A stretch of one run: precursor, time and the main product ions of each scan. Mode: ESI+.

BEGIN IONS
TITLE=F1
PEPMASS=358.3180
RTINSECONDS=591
137.066 999
246.221 882
204.146 804
343.136 705
223.220 686
301.275 647
317.201 529
129.090 510
159.111 490
268.120 470
253.116 450
189.094 431
301.038 431
155.144 411
165.168 411
183.065 411
197.103 411
217.871 411
END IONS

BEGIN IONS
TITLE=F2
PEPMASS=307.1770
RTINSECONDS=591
107.084 999
237.117 886
156.891 854
249.155 661
159.127 612
98.059 564
292.926 564
198.224 516
237.140 435
207.023 387
267.155 387
119.050 354
219.117 338
90.974 322
148.995 322
209.159 322
235.050 322
235.127 322
END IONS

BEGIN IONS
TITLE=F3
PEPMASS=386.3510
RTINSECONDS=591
304.301 999
305.307 119
175.122 93
386.346 58
305.888 50
263.126 48
368.345 47
205.118 43
305.291 39
230.084 32
261.119 32
256.160 28
248.169 27
281.181 27
263.068 26
231.130 25
218.185 25
82.946 23
END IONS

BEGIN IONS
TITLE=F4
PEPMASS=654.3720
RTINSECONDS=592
574.987 999
470.360 736
646.885 736
325.008 543
373.242 543
611.310 543
186.113 526
597.889 526
611.295 477
225.131 473
369.355 455
632.355 455
491.279 438
551.278 438
350.164 420
418.254 420
581.263 420
523.002 386
END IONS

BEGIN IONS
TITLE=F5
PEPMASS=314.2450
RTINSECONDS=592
314.245 999
163.083 359
160.119 297
151.081 275
161.056 247
287.078 230
163.091 224
186.142 213
231.211 191
284.067 174
153.027 163
167.082 163
232.104 152
258.231 152
228.176 140
209.061 135
223.105 135
272.155 135
END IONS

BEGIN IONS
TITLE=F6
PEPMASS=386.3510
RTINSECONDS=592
304.301 999
305.305 185
304.322 92
345.269 61
250.184 46
139.111 37
345.124 34
131.083 31
END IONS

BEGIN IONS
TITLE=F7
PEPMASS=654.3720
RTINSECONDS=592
654.380 999
618.534 54
409.139 52
567.305 48
144.083 44
184.175 43
383.168 40
637.341 40
515.279 39
605.355 39
294.270 35
512.162 35
553.013 35
553.746 35
559.027 35
347.155 35
286.158 34
537.271 34
END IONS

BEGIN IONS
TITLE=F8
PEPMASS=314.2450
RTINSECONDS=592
274.240 999
233.146 572
193.138 482
161.055 460
97.105 438
126.138 393
189.101 393
217.124 348
189.127 337
232.097 325
157.082 314
221.137 314
233.097 314
115.060 303
257.225 292
273.229 285
133.074 281
217.166 269
END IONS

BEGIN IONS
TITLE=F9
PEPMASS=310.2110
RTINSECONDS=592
268.209 999
294.144 919
279.126 734
279.152 626
239.098 585
223.107 525
265.107 495
97.101 397
140.122 363
279.114 336
220.137 283
121.062 252
250.087 252
196.129 242
226.083 242
295.148 242
157.101 222
239.178 222
END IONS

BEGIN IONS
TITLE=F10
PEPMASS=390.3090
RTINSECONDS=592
121.067 999
121.061 277
121.076 147
390.309 140
214.174 103
270.247 92
93.072 73
189.167 68
218.085 50
349.214 45
141.049 42
257.146 40
316.232 40
121.022 38
100.077 37
91.055 33
282.036 31
308.296 27
END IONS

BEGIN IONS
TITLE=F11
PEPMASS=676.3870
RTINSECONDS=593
676.394 999
636.954 91
424.892 84
525.311 59
133.064 52
351.167 51
209.066 49
273.142 45
658.434 43
133.090 40
182.181 38
499.306 38
310.252 32
219.049 30
327.258 30
331.007 30
529.432 30
640.034 30
END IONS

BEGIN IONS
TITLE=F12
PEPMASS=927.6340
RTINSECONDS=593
927.627 999
882.150 83
901.778 30
910.802 26
431.275 25
658.671 22
776.057 21
281.073 19
887.119 16
719.360 15
299.258 14
824.995 14
882.856 14
911.284 14
199.097 12
528.962 12
847.000 12
851.149 12
END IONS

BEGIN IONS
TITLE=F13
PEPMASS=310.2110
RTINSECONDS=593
294.145 999
137.095 714
279.123 439
169.121 398
195.119 377
169.110 347
133.100 326
251.098 326
168.988 306
228.232 306
226.960 296
282.230 296
238.084 286
218.115 275
227.080 275
250.912 275
254.191 255
106.069 245
END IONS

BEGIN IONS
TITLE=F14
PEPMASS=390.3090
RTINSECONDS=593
121.067 999
308.294 184
390.309 136
122.071 133
308.312 111
284.141 97
229.194 75
77.038 64
246.163 62
168.099 55
254.133 53
268.127 53
139.011 50
100.113 48
272.108 48
253.108 45
200.196 43
204.987 38
END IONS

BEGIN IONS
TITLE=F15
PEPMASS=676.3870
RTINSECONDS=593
127.076 999
327.206 708
636.236 672
91.069 599
260.986 599
460.143 599
315.292 563
635.388 563
573.117 509
420.482 490
181.010 454
493.347 454
133.084 418
120.081 400
135.088 382
659.508 382
112.107 363
146.182 363
END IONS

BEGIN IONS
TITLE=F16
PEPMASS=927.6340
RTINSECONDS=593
927.624 999
558.048 33
765.455 20
871.278 19
711.306 18
723.509 18
751.327 17
605.179 16
673.851 15
348.097 15
887.345 15
904.339 15
669.376 14
877.620 13
911.400 13
672.731 12
526.242 12
766.875 12
END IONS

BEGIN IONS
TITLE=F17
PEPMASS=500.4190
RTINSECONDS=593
401.180 999
107.092 885
383.335 873
482.436 801
464.306 670
100.127 620
223.097 569
210.087 556
225.200 556
243.211 493
474.532 493
100.109 468
483.434 468
138.124 455
236.158 455
380.363 443
185.007 405
337.128 405
END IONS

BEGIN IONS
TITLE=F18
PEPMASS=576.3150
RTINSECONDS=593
544.414 999
261.229 330
528.563 296
307.949 279
445.118 271
371.225 263
405.227 263
292.169 246
344.253 229
494.356 229
277.218 220
503.824 220
345.945 212
329.115 203
406.271 203
474.179 203
556.321 203
531.975 195
END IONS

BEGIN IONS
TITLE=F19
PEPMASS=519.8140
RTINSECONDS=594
436.418 999
209.126 918
437.237 902
448.220 757
437.273 741
164.107 693
439.158 661
305.027 596
386.984 532
301.168 483
440.284 451
313.178 435
232.144 403
374.723 403
420.766 403
265.055 386
277.157 386
443.251 386
END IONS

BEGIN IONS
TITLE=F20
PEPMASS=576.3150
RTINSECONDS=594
401.713 999
417.003 882
419.163 862
251.181 804
542.347 705
165.101 647
217.094 588
477.202 588
494.926 588
94.038 490
231.108 490
546.873 490
149.092 470
292.063 470
369.234 470
406.175 470
135.080 451
142.166 451
END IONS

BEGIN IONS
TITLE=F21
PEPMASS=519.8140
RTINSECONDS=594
272.178 999
81.074 895
337.078 832
149.032 770
443.292 708
272.965 687
368.257 645
117.091 562
396.117 541
479.214 541
415.233 520
485.819 478
217.119 458
282.908 458
324.002 458
346.050 458
159.077 416
255.976 416
END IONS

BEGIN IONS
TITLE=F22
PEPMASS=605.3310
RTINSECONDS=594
516.283 999
471.408 854
479.287 690
323.126 597
595.337 494
288.180 422
583.351 350
419.224 319
588.429 319
590.686 319
577.371 309
279.152 299
345.017 299
398.396 299
433.154 299
327.251 288
495.570 288
176.136 278
END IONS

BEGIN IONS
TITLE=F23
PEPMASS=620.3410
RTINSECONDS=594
492.694 999
524.435 919
599.021 919
443.339 859
374.186 799
112.107 739
333.225 739
459.372 659
479.359 620
531.662 599
557.301 579
602.428 579
356.245 540
597.577 540
187.145 519
511.772 500
515.985 500
245.041 480
END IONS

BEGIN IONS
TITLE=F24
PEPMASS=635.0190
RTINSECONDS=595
617.430 999
618.423 858
495.372 709
123.944 690
491.214 634
600.793 634
536.063 616
582.312 616
613.403 616
149.094 578
364.165 578
87.046 559
360.061 541
594.227 541
321.129 522
309.207 504
483.146 504
574.426 485
END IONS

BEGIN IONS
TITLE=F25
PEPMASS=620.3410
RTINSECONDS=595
620.349 999
100.118 553
597.874 222
371.107 188
335.116 177
175.104 157
603.443 123
480.283 113
583.662 113
141.098 99
314.049 96
330.192 96
582.991 96
446.777 85
188.101 82
222.907 82
387.154 82
89.060 78
END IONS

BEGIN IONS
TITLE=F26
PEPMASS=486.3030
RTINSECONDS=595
365.141 999
404.353 834
243.175 819
443.308 743
147.122 649
405.372 360
260.256 290
263.176 290
388.062 280
290.202 270
371.178 270
443.332 266
109.101 260
262.156 260
111.103 250
380.995 250
399.190 250
404.115 250
END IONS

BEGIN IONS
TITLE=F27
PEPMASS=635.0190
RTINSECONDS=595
495.364 999
149.103 785
313.273 767
208.166 714
556.181 714
595.297 660
620.356 642
480.051 464
618.696 464
324.159 446
407.954 446
534.500 446
577.070 446
355.214 428
393.687 428
58.051 393
138.098 393
569.314 393
END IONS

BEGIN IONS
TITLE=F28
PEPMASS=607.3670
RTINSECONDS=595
522.816 999
149.024 500
542.727 355
499.396 322
503.275 322
526.226 311
199.124 300
363.218 300
383.232 278
576.403 278
154.055 266
417.189 266
596.917 266
239.108 255
561.245 255
604.359 255
220.009 233
303.093 233
END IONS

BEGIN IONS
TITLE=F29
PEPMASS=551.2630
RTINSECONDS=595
138.064 999
337.177 975
446.195 823
528.802 823
112.111 754
243.094 736
430.226 718
509.182 718
343.228 701
335.280 674
534.459 666
290.197 631
138.072 613
440.168 491
527.342 473
377.237 456
277.265 438
456.377 438
END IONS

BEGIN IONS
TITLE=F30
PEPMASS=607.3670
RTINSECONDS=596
190.082 999
544.416 706
517.305 573
140.078 453
228.161 360
435.280 360
444.934 360
482.113 360
485.074 360
223.054 346
175.134 333
324.715 333
555.315 333
428.922 320
529.323 320
577.425 320
301.083 306
590.485 306
END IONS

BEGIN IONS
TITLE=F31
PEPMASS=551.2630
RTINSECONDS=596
138.067 999
423.039 858
142.066 796
484.245 640
411.216 624
365.175 609
141.036 546
239.244 515
351.255 515
449.184 515
512.212 500
156.099 453
362.905 453
534.403 453
396.282 406
59.046 390
537.757 390
421.210 374
END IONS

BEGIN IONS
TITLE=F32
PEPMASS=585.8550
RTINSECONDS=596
503.988 999
486.272 744
240.229 666
298.956 646
426.408 646
205.105 548
487.142 548
550.479 548
110.104 529
547.325 509
332.950 490
465.275 470
481.864 470
123.122 451
223.065 451
568.776 451
175.142 431
503.960 431
END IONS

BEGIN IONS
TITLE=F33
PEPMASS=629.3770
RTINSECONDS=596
229.212 999
346.071 721
505.311 531
510.421 531
527.156 493
443.763 405
333.195 379
408.658 379
413.903 379
507.311 379
112.116 354
365.338 354
484.246 354
612.754 329
549.107 316
573.323 316
133.079 303
163.150 303
END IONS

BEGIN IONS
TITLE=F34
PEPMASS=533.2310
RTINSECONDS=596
107.977 999
105.069 939
205.059 636
492.327 560
430.259 515
493.203 484
287.126 439
504.333 439
141.090 409
112.116 363
156.106 363
161.062 363
493.246 363
359.221 348
410.202 333
523.674 333
339.151 318
392.952 318
END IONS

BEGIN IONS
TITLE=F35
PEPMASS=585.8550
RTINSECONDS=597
105.066 999
133.085 815
368.122 815
378.656 775
448.148 693
328.203 571
85.069 510
430.783 510
569.369 510
226.163 489
438.285 489
552.105 489
195.114 469
272.257 469
404.090 449
385.176 428
423.159 428
449.551 428
END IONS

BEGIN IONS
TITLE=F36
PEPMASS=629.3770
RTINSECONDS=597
207.077 999
455.312 884
572.273 756
258.891 743
553.398 653
440.669 538
531.104 423
612.463 410
558.292 397
572.076 397
313.189 384
147.049 359
281.130 359
351.101 359
493.274 359
163.140 346
420.172 333
585.280 333
END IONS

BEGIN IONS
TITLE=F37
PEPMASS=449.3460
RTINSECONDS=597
391.366 999
347.312 344
126.056 144
346.316 133
419.288 119
406.221 111
283.103 105
297.130 105
151.071 103
233.011 103
367.192 100
429.284 100
392.262 97
367.137 94
315.189 92
404.268 86
127.073 80
368.214 80
END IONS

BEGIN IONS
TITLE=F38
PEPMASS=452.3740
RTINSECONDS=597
371.164 999
95.087 152
370.353 85
370.326 82
371.347 46
156.108 43
382.310 42
219.182 38
97.065 26
335.018 26
124.084 23
174.106 21
371.330 20
END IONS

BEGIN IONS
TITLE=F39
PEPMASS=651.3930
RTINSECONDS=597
315.166 999
285.135 890
523.331 836
495.306 690
524.950 654
593.292 654
477.033 599
401.759 526
345.204 509
349.101 509
635.262 490
225.175 472
398.174 454
459.520 454
628.389 454
633.495 454
466.284 418
570.358 418
END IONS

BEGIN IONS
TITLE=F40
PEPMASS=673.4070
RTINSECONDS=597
371.173 999
632.328 752
73.030 614
133.089 559
533.337 458
117.091 394
253.144 394
337.202 339
89.066 321
286.111 321
222.150 303
225.141 303
551.303 303
468.800 266
582.270 266
357.145 257
615.357 257
269.147 247
END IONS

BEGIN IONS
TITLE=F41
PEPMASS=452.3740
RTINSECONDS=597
371.161 999
370.329 157
95.087 104
371.186 84
370.347 63
93.072 62
372.166 41
371.339 30
138.091 30
124.079 26
315.236 25
372.182 23
174.117 22
END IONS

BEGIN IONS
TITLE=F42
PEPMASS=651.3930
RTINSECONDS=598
531.259 999
549.954 936
319.226 749
647.047 728
445.395 708
509.933 624
133.081 583
164.109 562
447.069 562
513.385 520
580.450 520
610.366 500
287.195 479
612.252 458
441.324 437
453.045 437
507.238 437
619.289 437
END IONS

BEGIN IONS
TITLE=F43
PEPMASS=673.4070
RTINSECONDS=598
226.140 999
552.319 901
270.158 529
313.224 528
534.755 517
604.298 506
255.094 484
104.040 473
593.119 407
266.944 363
294.237 363
563.790 363
521.280 341
427.747 330
395.255 308
430.120 308
508.308 308
509.231 297
END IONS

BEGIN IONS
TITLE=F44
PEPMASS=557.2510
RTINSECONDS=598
109.113 999
371.176 883
284.275 442
457.386 431
254.164 347
360.298 347
475.867 326
228.064 263
336.926 252
424.294 252
525.278 252
534.273 252
347.225 242
214.123 231
477.005 231
539.381 231
95.090 221
270.956 221
END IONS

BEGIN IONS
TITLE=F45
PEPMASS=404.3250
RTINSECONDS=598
121.065 999
121.073 376
93.071 77
91.056 54
261.185 52
364.204 46
219.029 35
306.122 35
223.124 31
362.183 31
91.050 30
150.134 29
103.059 27
387.312 27
122.075 24
127.069 24
199.167 24
203.148 24
END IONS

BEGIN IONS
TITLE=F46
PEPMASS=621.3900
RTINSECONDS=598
621.391 999
183.063 369
163.080 351
539.259 310
243.119 293
592.317 246
187.104 240
462.079 217
603.417 217
297.172 211
371.168 205
563.234 176
613.344 176
210.121 170
604.783 164
414.142 158
89.056 152
204.086 152
END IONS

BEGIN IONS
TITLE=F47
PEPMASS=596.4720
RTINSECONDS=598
319.226 999
340.252 999
313.281 745
423.204 656
452.227 611
515.402 581
115.077 566
354.297 566
209.132 462
560.375 462
283.180 447
371.117 447
580.211 432
579.392 418
139.127 402
258.168 402
335.159 402
112.116 388
END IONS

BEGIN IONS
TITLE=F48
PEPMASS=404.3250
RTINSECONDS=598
121.070 999
121.061 447
122.067 115
91.053 100
305.235 93
323.206 76
252.149 72
323.170 72
225.140 70
273.184 61
331.169 59
173.049 57
175.103 57
261.151 57
223.168 52
299.112 52
364.216 52
365.197 52
END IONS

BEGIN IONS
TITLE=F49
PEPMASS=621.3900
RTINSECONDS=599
339.162 999
417.251 782
368.357 732
576.402 716
576.346 666
360.364 616
493.340 599
95.092 566
536.132 532
451.361 500
232.125 466
564.395 433
592.810 433
603.014 433
140.067 416
484.990 416
313.230 399
455.215 399
END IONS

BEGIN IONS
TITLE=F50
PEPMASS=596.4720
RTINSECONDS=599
292.180 999
313.286 539
313.275 444
423.235 421
517.258 396
314.275 355
319.227 355
496.421 355
538.436 310
258.167 305
395.174 305
318.293 289
551.223 281
259.134 273
245.078 231
323.811 231
105.070 223
294.155 223
END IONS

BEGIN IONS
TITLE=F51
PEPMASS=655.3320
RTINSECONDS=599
339.159 999
655.331 874
340.163 577
339.171 440
166.095 224
321.193 206
105.070 181
142.939 156
482.267 133
482.764 108
438.208 101
638.311 69
143.116 57
501.275 55
427.076 50
459.113 49
240.165 48
568.329 48
END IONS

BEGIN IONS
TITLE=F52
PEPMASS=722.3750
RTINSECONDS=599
681.325 999
548.286 865
548.307 544
663.375 354
485.114 337
639.918 309
149.108 281
276.167 258
323.212 258
682.323 236
436.247 230
722.371 225
197.808 219
408.165 180
421.149 174
132.077 168
440.958 168
210.110 157
END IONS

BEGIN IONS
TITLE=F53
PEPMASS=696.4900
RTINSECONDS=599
655.334 999
655.314 720
339.153 462
656.329 300
415.313 229
371.157 213
655.355 196
431.243 191
678.398 191
636.496 180
230.148 169
503.394 169
674.920 158
462.295 153
470.354 147
571.808 142
532.897 136
534.273 136
END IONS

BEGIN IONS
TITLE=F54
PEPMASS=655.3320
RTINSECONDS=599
339.161 999
655.322 973
339.174 230
340.164 217
482.252 183
105.069 173
144.080 150
83.092 150
572.988 144
354.134 124
341.151 116
427.294 106
269.157 103
225.135 101
353.204 98
226.124 95
637.329 88
643.474 85
END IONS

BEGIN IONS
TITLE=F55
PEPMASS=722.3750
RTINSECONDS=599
548.302 999
587.336 540
548.793 510
705.544 466
567.307 407
682.366 326
555.960 318
681.323 296
144.074 289
682.311 289
603.009 281
309.185 266
568.306 259
188.106 244
449.220 244
146.096 229
346.112 229
391.448 222
END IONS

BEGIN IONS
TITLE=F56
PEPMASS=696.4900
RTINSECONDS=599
656.326 999
696.481 803
339.158 459
559.147 427
678.418 394
655.316 366
664.680 319
174.976 254
582.341 248
371.159 216
454.318 211
349.202 178
280.188 173
577.055 167
678.873 167
89.058 162
619.409 162
241.058 151
END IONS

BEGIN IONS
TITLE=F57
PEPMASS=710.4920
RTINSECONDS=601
688.350 999
507.755 382
429.153 373
497.659 373
549.329 364
300.256 308
131.086 280
267.176 280
147.072 271
363.304 261
447.218 261
628.517 261
681.388 261
661.218 252
273.134 243
535.329 233
537.357 233
363.264 224
END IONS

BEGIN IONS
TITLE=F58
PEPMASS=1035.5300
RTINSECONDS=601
1035.517 999
680.394 253
636.867 232
986.289 181
934.924 166
133.086 116
658.842 116
676.972 113
709.302 113
965.001 110
265.173 104
401.230 101
1030.706 95
994.542 89
518.693 86
644.794 77
654.313 77
1024.891 77
END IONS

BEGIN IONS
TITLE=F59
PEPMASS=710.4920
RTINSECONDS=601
710.501 999
688.862 510
505.320 379
680.380 336
681.385 336
421.151 272
548.788 251
701.411 251
688.358 240
681.873 235
360.256 208
636.346 208
569.722 197
651.395 176
283.203 171
631.506 160
89.059 144
572.860 144
END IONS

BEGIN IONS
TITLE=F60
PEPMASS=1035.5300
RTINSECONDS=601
872.890 999
1001.070 943
611.318 792
117.085 698
843.855 698
417.221 660
658.378 641
973.354 641
556.305 584
279.161 509
719.364 472
666.335 471
741.904 453
971.950 434
680.913 415
117.094 396
903.471 396
89.064 377
END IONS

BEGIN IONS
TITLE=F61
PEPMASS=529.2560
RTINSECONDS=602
365.146 999
366.156 144
406.171 132
407.170 65
210.083 64
210.093 64
406.190 64
430.241 41
138.064 34
383.162 31
110.034 27
429.228 22
407.197 20
END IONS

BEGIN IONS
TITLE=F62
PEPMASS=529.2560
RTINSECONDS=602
365.145 999
406.179 234
366.150 114
210.091 67
407.172 60
383.156 48
371.160 41
193.072 38
425.191 26
110.038 23
324.332 23
98.102 22
END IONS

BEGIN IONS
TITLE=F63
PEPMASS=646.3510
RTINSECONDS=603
646.360 999
603.320 710
505.356 574
603.351 320
505.331 263
357.714 241
371.155 180
604.334 174
246.147 125
317.026 122
636.338 110
297.189 101
443.213 101
579.530 98
466.305 95
627.826 92
164.018 89
367.782 89
END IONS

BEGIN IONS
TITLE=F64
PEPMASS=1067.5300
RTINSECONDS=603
1067.534 999
676.081 274
817.252 266
915.242 255
354.281 146
1056.865 113
1045.197 110
1026.508 102
904.841 99
987.709 99
969.492 95
1049.908 95
720.370 91
602.323 88
1003.584 88
1004.407 88
719.372 84
860.516 84
END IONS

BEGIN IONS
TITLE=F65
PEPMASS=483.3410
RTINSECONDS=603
443.207 999
370.204 162
125.096 144
135.051 133
384.333 114
402.295 99
125.103 95
444.217 92
168.058 89
401.167 87
171.098 86
356.235 68
81.070 65
241.258 65
465.303 63
151.082 58
171.104 58
303.199 58
END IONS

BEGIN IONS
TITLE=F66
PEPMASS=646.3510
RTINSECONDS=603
603.327 999
505.340 339
371.175 257
505.359 221
429.185 206
144.082 161
164.014 158
523.357 137
426.163 131
506.356 125
527.225 104
501.335 101
622.312 98
549.434 92
565.126 92
112.118 78
378.198 78
333.166 72
END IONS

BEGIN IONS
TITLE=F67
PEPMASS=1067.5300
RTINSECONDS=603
1067.518 999
719.339 181
615.375 171
882.364 147
1051.020 137
371.174 102
720.326 100
1047.552 97
315.176 89
337.235 84
1014.368 79
1050.573 74
1027.065 71
701.330 68
560.018 66
1019.342 66
868.829 60
1022.349 60
END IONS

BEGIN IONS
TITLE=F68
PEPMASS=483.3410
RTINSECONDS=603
443.207 999
443.239 166
171.102 142
85.108 118
95.091 112
355.235 96
71.090 86
457.883 85
90.062 74
450.677 59
299.174 56
444.211 54
293.067 52
212.232 51
97.102 49
396.112 47
85.099 46
277.176 44
END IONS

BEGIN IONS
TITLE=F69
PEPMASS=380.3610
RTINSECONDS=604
298.307 999
298.321 199
299.309 199
95.088 70
142.943 67
101.074 58
299.085 56
339.156 51
109.100 49
226.906 43
256.832 42
248.130 39
282.094 39
225.096 38
311.173 35
280.317 34
89.058 33
235.101 32
END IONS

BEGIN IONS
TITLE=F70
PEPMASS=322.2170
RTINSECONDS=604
305.129 999
306.155 773
265.110 733
282.227 666
161.134 653
137.059 626
240.177 599
236.097 506
264.095 466
232.129 440
105.069 413
81.072 400
241.950 373
287.157 346
153.078 320
219.936 320
271.137 320
277.100 320
END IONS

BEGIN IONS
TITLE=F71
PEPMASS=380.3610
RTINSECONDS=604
298.317 999
299.318 336
298.301 284
193.057 168
164.109 133
340.184 113
303.169 105
299.306 102
81.075 95
84.090 83
111.116 83
151.047 83
221.100 83
221.194 80
299.338 80
281.312 78
173.021 73
330.199 70
END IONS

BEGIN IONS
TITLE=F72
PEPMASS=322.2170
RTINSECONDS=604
304.264 999
317.113 962
306.155 944
91.053 796
293.216 703
245.048 518
270.194 500
195.079 481
141.124 463
97.033 444
185.079 444
211.136 444
222.935 444
264.100 444
264.036 426
306.057 407
306.135 407
97.101 389
END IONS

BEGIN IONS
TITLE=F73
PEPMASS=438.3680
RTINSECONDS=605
114.056 999
356.319 327
86.062 226
132.069 218
371.162 187
357.314 126
132.062 112
196.131 77
269.148 53
357.197 52
372.158 38
395.209 38
383.196 36
105.037 35
357.179 35
371.190 35
227.210 34
357.335 30
END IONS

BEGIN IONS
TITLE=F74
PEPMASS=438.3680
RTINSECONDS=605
114.057 999
356.321 172
86.059 135
132.068 96
356.311 85
86.065 71
68.048 67
187.121 62
357.318 59
132.062 55
115.064 51
384.348 49
371.157 48
378.204 44
357.170 43
393.267 43
409.308 41
438.369 35
END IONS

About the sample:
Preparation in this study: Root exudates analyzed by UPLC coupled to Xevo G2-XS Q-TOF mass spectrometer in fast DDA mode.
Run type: pooled QC
Data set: CoverCrop RootExudates LCMS/MS DDA
Keywords: cover crops
